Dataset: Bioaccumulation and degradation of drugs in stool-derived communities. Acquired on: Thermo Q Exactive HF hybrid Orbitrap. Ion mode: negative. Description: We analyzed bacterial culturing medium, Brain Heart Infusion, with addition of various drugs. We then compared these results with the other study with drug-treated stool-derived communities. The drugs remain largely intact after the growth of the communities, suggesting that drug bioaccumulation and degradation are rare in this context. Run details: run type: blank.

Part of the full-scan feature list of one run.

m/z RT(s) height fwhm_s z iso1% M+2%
96.975 149 3.5e4 7 - - -
362.779 149 3.1e4 3 - - -
332.869 149 3.0e4 4 - - -
172.941 149 2.7e4 4 - - -
164.956 150 1.8e5 5 - - -
174.955 150 1.5e5 3 - - -
242.943 150 7.5e4 5 - - -
202.997 150 6.9e4 5 - - -
234.872 150 5.7e4 6 - - -
148.938 150 4.6e4 13 - - -
159.892 150 4.4e4 4 - - -
440.795 150 4.2e4 4 - - -
158.978 150 3.8e4 4 - - -
242.873 150 3.6e4 6 - - -
89.925 150 3.6e4 3 - - -
238.913 150 3.5e4 4 - - -
233.924 150 3.4e4 7 - - -
160.061 150 2.2e4 11 - - -
262.912 150 8.5e4 11 - - -
240.871 150 7.8e4 7 - - -
238.870 150 6.3e4 6 - - -
240.945 150 5.8e4 7 - - -
156.975 150 5.6e4 5 - - -
143.915 150 5.6e4 4 - - -
308.933 150 4.8e4 6 - - -
296.941 150 4.7e4 8 - - -
121.943 150 4.2e4 2 - - -
290.894 150 3.7e4 2 - - -
221.082 150 3.7e4 4 - - -
92.928 150 3.2e4 5 - - -
132.029 150 3.2e4 8 - - -
145.930 150 3.0e4 4 - - -
118.932 151 1.1e5 4 - - -
104.953 151 9.7e4 9 - - -
316.874 151 7.5e4 5 - - -
256.921 151 4.5e4 5 - - -
310.930 151 3.4e4 2 - - -
303.896 151 3.4e4 4 - - -
350.860 151 3.3e4 3 - - -
130.957 151 2.9e4 2 - - -
157.012 151 2.8e4 3 - - -
272.053 151 1.3e5 2 - - -
255.880 151 1.3e5 5 - - -
340.040 151 1.0e5 2 - - -
254.926 151 8.7e4 3 - - -
408.028 151 7.3e4 3 - - -
238.836 151 6.0e4 5 - - -
324.908 151 5.4e4 7 - - -
192.066 151 5.2e4 12 - - -
220.960 151 5.2e4 8 - - -
375.878 151 4.7e4 5 - - -
139.014 151 3.9e4 38 - - -
314.932 151 3.2e4 4 - - -
246.945 151 2.5e4 5 - - -
116.950 152 2.2e5 6 1 11 -
332.922 152 1.0e5 4 - - -
95.975 152 5.0e4 11 - - -
219.963 152 4.9e4 4 - - -
476.015 152 4.7e4 2 - - -
112.648 152 2.4e4 4 - - -
306.919 152 1.6e5 5 - - -
238.932 152 1.2e5 5 - - -
264.934 152 9.8e4 3 - - -
133.923 152 8.4e4 9 - - -
89.940 152 6.7e4 7 - - -
308.916 152 5.6e4 4 - - -
84.938 152 4.6e4 3 - - -
395.894 152 4.5e4 6 - - -
124.121 152 4.2e4 3 - - -
83.930 152 3.5e4 10 - - -
153.000 152 3.5e4 3 - - -
348.886 152 2.9e4 6 - - -
224.999 152 2.1e4 5 - - -
128.928 152 1.3e5 6 - - -
129.038 152 1.2e5 20 - - -
114.989 152 1.1e5 6 - - -
400.909 152 1.0e5 3 - - -
91.004 152 5.7e4 7 - - -
510.881 152 5.4e4 4 - - -
374.811 152 5.4e4 4 - - -
84.008 152 5.0e4 15 - - -
321.891 152 3.9e4 4 - - -
436.878 152 2.8e4 4 - - -
131.053 152 2.8e4 3 - - -
342.873 153 2.1e5 4 1 13 -
252.903 153 1.9e5 14 - - -
478.848 153 1.3e5 3 - - -
388.878 153 1.1e5 5 - - -
330.899 153 9.7e4 8 - - -
442.894 153 9.0e4 4 - - -
274.885 153 8.7e4 4 - - -
333.938 153 7.8e4 4 - - -
306.823 153 6.0e4 7 - - -
185.916 153 5.7e4 6 - - -
466.874 153 5.0e4 4 - - -
443.866 153 4.6e4 4 - - -
209.122 153 4.5e4 3 - - -
130.928 153 3.9e4 7 - - -
534.862 153 3.6e4 3 - - -
416.873 153 3.4e4 2 - - -
